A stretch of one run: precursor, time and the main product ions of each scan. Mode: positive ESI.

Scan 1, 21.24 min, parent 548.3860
strong (>30%): 109.1016 133.1007 151.1110
medium (5-30%): 149.0600 152.1162 191.1033 257.2267 285.2223 286.2238 303.2346

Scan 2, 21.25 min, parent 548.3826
strong (>30%): 109.1016 133.1007 151.1116
medium (5-30%): 107.0856 149.0587 152.1131 247.1686 257.2243 285.2177 303.2304

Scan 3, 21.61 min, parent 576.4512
strong (>30%): 273.2225 301.2162 319.2250
medium (5-30%): 143.0865 145.0999 205.1944 255.2064 256.2232 302.2224 320.2345

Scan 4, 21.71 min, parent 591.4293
strong (>30%): 127.1123 145.0980 147.1338 185.1289 527.4263 545.4296 546.4307 573.4218
medium (5-30%): 173.1386 175.1483

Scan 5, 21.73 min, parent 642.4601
strong (>30%): 255.2102 273.2195 301.2173
medium (5-30%): 131.0856 145.1007 199.1506 256.2121 274.2228 289.2170 302.2158

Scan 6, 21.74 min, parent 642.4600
strong (>30%): 255.2092 273.2226 301.2150
medium (5-30%): 131.0839 145.0999 187.1487 199.1486 256.2100 274.2222 302.2228

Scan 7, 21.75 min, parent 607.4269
strong (>30%): 131.0869 255.2091 273.2217 301.2133
medium (5-30%): 113.0951 143.0844 145.1037 187.1491 199.1448 274.2250

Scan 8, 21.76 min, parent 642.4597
strong (>30%): 255.2111 273.2200 301.2148
medium (5-30%): 131.0887 145.1017 171.1162 199.1507 256.2164 274.2213 302.2177

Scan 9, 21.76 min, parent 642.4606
strong (>30%): 255.2090 273.2214 301.2153
medium (5-30%): 131.0859 145.1001 171.1156 199.1478 256.2137 274.2245 302.2169

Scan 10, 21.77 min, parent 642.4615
strong (>30%): 255.2121 273.2194 301.2155
medium (5-30%): 131.0876 145.1001 171.1151 199.1474 256.2142 274.2250 302.2174

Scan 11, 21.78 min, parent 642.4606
strong (>30%): 255.2082 273.2215 301.2144
medium (5-30%): 131.0878 145.1010 187.1466 199.1490 256.2126 274.2255 302.2177

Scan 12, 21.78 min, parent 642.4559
strong (>30%): 145.1019 255.2106 273.2212 301.2150
medium (5-30%): 131.0858 187.1489 199.1497 256.2100 274.2253 302.2200

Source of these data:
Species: Eremophila cuneifolia
Acquired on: micrOTOF-Q II
Setting: eremean
Material: leaf extract
Phylogenetic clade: h11
Study: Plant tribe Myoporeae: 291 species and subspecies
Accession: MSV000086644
